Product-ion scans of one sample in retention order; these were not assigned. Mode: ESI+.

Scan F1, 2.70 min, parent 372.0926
136.0660 100

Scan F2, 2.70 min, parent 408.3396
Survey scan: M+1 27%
60.0823 10
71.0755 2
86.0969 39
125.0055 35
136.0644 18
166.0635 2
184.0798 30
408.3421 100

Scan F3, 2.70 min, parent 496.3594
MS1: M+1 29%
184.0798 100

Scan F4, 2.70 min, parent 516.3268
86.0995 8
146.9882 23
184.0798 100
311.2666 11
457.2476 20
496.3659 5
516.3291 12

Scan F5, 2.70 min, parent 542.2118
136.0660 100
146.9882 4
184.0779 10
275.1065 4
349.1439 4
389.1427 7
407.1503 49
457.2567 9
483.2779 4
516.3387 5
542.2185 5

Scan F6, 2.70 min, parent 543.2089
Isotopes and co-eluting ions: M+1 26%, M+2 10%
136.0644 100
276.1051 5
390.1386 10
407.1559 4
408.1462 64
543.2105 4

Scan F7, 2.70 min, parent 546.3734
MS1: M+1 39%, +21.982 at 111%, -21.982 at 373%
86.0956 10
104.1072 100
136.0611 38
137.0613 6
146.9797 6
167.9924 6
184.0798 75
185.0880 6
268.1119 34
271.0956 6
279.1046 17
390.1359 10
408.1490 35
487.2933 39
488.3269 6
528.3738 10
546.3727 88

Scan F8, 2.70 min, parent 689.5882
86.0943 9
89.0824 9
100.9594 9
105.8986 9
147.1228 9
150.1572 9
157.0084 9
161.8241 9
184.0779 100
188.0499 9
340.3582 9
345.9057 9
363.3745 9
365.2011 9
367.0054 9
393.0197 9
408.4898 9
433.0310 9
439.2089 9
439.4681 8
440.3052 8
507.1572 8
514.3160 9
514.9058 9
516.9232 9
529.3143 9
542.5392 9
548.4935 18
554.1362 9
555.1125 9
574.2746 9
583.4207 18
588.2884 9
629.2512 9
635.0071 18
683.6796 9

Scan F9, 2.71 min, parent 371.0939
71.0863 4
112.0555 28
129.0605 4
136.0662 100
164.0163 4
190.0288 4

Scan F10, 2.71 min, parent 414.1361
112.0511 4
136.0645 100
189.0014 4
301.1306 4
339.3327 4
354.0775 7

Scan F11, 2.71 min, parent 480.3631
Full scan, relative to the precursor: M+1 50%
57.0720 3
86.0996 9
104.1087 24
125.0072 2
166.0673 2
181.0381 4
184.0858 4
240.1061 7
265.2641 2
339.3042 52
480.3633 100

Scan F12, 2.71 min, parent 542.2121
104.1087 13
115.0431 6
136.0678 100
184.0801 32
275.1045 10
349.1496 6
359.1331 6
385.2799 24
389.1404 13
407.1564 100
448.5301 6
483.2723 6
524.3248 10
526.3864 16

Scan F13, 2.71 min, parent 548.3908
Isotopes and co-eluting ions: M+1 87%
104.1087 46
184.0801 100
407.1536 10
530.3760 10
548.3922 72

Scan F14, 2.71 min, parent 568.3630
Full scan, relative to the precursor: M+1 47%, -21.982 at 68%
104.1087 44
184.0782 100
550.3554 6
568.3599 30

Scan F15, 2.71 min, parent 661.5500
91.9208 8
104.1087 23
115.1290 8
127.9087 8
130.0731 8
181.9507 8
184.0782 100
230.0142 8
292.1820 8
310.0953 8
320.7477 8
321.8510 8
376.7595 8
395.4842 8
398.2475 7
400.1963 7
402.4909 7
462.0812 8
477.0087 7
477.7365 7
477.9914 7
479.7136 7
483.0437 7
483.7606 7
483.9151 7
484.9049 7
485.0071 7
485.3042 7
506.5852 8
548.3724 8
550.3719 16
568.3699 39
575.8525 8
583.7576 8
626.9344 8
661.5427 23

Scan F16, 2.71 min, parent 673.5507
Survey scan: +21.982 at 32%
184.0801 100
673.5541 15

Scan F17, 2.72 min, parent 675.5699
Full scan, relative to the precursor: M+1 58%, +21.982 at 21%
184.0782 100
675.5690 10

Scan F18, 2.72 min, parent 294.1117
113.0440 7
136.0678 100

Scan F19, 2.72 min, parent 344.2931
60.0780 8
71.0886 8
81.0725 4
83.0918 4
85.0310 100
86.0983 4
87.1027 4
89.0640 4
95.0885 4
98.9867 17
99.8682 4
107.0647 4
113.0425 13
119.0340 4
123.1288 4
133.0844 4
136.0629 56
144.1145 4
163.0817 4
172.1363 8
174.9838 4
183.1793 4
190.0094 4
191.2260 4
201.9382 4
231.0940 4
274.8295 4
283.2596 4
285.2167 8
293.8058 4
294.1118 4
294.8787 4
300.2021 4
305.0330 8
327.0887 13
344.2927 8

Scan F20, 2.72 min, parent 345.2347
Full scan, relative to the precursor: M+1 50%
56.0499 39
60.0791 8
81.0699 16
85.0284 100
86.0344 24
90.0241 8
95.0885 8
98.9895 8
100.0227 8
105.1135 8
107.0327 8
112.9768 8
115.0717 16
121.0742 8
132.0488 8
136.0678 16
137.0697 8
144.1061 16
145.0829 8
183.1698 8
203.0381 8
210.1890 32
217.0721 8
235.1214 8
248.2111 16
248.9068 8
249.9900 8
251.7842 8
255.1830 8
259.1065 8
261.8123 8
265.2435 16
282.1962 24
286.2239 16
300.2119 16
328.2029 32

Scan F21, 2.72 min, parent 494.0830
184.0801 100

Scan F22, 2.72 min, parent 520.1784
104.1087 6
136.0629 10
184.0801 100

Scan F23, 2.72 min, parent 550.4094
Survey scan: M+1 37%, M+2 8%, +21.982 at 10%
86.0983 4
104.1102 71
184.0801 93
532.3943 12
550.4049 100

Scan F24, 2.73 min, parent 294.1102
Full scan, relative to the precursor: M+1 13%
136.0662 100

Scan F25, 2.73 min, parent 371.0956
112.0555 9
136.0645 100

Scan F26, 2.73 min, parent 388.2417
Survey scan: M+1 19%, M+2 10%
57.0709 6
86.0096 6
97.0181 11
101.0598 9
111.0462 9
112.0526 6
116.0204 6
123.1210 6
129.0557 19
131.1299 6
136.0678 14
137.0483 6
162.0246 6
175.1530 6
179.0562 9
193.1685 6
210.1931 100
227.2157 6
228.1997 6
240.2019 9
251.1535 30
252.1791 6
268.1813 39
280.1789 6
285.2214 22
296.1761 9
354.1859 14
370.7956 6
371.2179 6
388.2427 11

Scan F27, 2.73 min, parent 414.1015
60.0704 4
86.0031 4
91.0431 4
97.0264 4
100.0227 4
106.9978 4
122.9978 4
129.0605 8
136.0645 100
137.0664 4
150.0455 4
157.1020 4
165.0059 4
171.1696 4
174.8834 4
188.9995 4
210.1910 13
218.0152 4
227.2199 4
240.1866 4
249.9323 4
251.1468 8
252.1791 4
259.3237 4
268.1836 8
279.1237 4
281.2173 4
285.2309 8
291.3586 4
294.1142 4
298.2039 4
343.2062 8
354.0749 8
355.1546 4
373.0397 4
388.2427 13

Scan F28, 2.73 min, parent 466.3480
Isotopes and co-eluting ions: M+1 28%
60.0802 1
83.0880 1
86.0983 5
104.1087 34
114.8984 1
125.0025 3
136.0629 2
155.0163 1
181.0306 4
184.0782 6
240.1082 7
294.3335 2
312.3341 1
325.2815 1
448.3337 1
466.3445 100

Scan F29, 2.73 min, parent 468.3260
136.0645 30
184.0782 100
466.3506 45

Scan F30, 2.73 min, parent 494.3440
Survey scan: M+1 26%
184.0801 100

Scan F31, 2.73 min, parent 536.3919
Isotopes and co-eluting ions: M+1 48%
44.0521 4
86.1022 4
104.1087 85
147.0667 7
184.0763 100
221.0909 7
258.1188 6
281.0618 31
326.9895 4
341.0408 7
361.2856 7
395.3668 4
415.0666 7
503.1180 6
518.3820 17
536.3935 94

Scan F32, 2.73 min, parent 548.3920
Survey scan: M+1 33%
86.0970 8
104.1101 65
184.0782 100
518.3820 8
530.3857 18
536.3837 17
548.3856 74

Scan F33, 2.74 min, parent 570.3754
86.0983 7
104.1101 20
136.0662 7
184.0820 100
435.1485 7
437.0356 7
530.3954 7
548.3889 25
552.3651 13
570.3752 50

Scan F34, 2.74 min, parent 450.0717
50.9969 7
136.0678 100
212.9773 7

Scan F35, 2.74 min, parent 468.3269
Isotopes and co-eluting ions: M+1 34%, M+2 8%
136.0645 21
184.0801 100
468.3314 10

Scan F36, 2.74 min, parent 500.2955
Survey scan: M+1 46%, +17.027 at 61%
44.0521 6
67.0548 24
79.0542 9
81.0712 6
91.0551 12
93.0738 6
95.0898 6
97.0638 6
101.0048 6
105.0702 6
107.0865 9
109.1043 9
117.0779 9
119.0922 12
129.0541 9
131.0864 6
136.0645 12
143.0872 6
147.1230 6
157.1055 6
164.0091 6
173.1426 6
184.0782 40
190.8161 6
197.1421 6
198.0647 6
201.1721 9
216.0752 6
244.1802 6
267.2155 6
327.2971 6
328.2716 6
359.2690 100
390.7834 6
450.3177 6
457.2452 6

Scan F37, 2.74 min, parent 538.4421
86.1009 8
104.1073 94
184.0763 100
186.0838 6
281.0618 10
282.0569 10
283.0633 12
359.2743 6
417.0531 6
505.1217 6
520.4061 24

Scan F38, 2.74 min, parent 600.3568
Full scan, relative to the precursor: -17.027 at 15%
86.0996 6
104.1087 40
182.0910 5
184.0801 26
262.0579 88
339.2990 6
538.4102 6
582.4137 7
600.3523 100

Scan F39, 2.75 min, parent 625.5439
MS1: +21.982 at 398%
104.1073 37
136.0678 18
147.1196 9
166.0727 9
168.8260 9
173.1352 9
179.0844 9
182.0815 9
184.0782 37
185.0806 9
191.1094 18
197.0789 9
203.1944 9
216.8899 9
225.0938 9
229.0284 9
239.1032 9
254.3059 9
262.0579 58
263.9702 9
265.0650 9
266.0979 9
268.1192 18
339.3042 71
343.0890 18
361.1040 37
504.3545 9
504.7206 9
513.2972 9
529.4669 9
532.2321 9
532.6699 9
535.1086 9
600.3592 63
607.4286 18
625.5347 100

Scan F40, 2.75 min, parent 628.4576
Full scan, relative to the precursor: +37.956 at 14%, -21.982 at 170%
69.0757 3
89.0600 3
104.1087 39
136.0662 3
184.0782 37
185.0825 4
229.1603 3
237.9832 3
258.1166 3
288.0576 3
344.0972 3
345.0885 3
362.0981 8
364.1254 3
610.4458 11
625.3660 3
625.5311 4
628.4625 100

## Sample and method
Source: Homo sapiens
Instrument: ABI Sciex 6600 TripleTOF
Strain: MCF-7
Material: breast cancer cells
Genotype: YEATS8 knockdown
Sample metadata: chromatography: Reversed phase; ACQUITY UPLC BEH Amide (100 x 2.1mm,1.7um); sample source: MCF-7 cell
Data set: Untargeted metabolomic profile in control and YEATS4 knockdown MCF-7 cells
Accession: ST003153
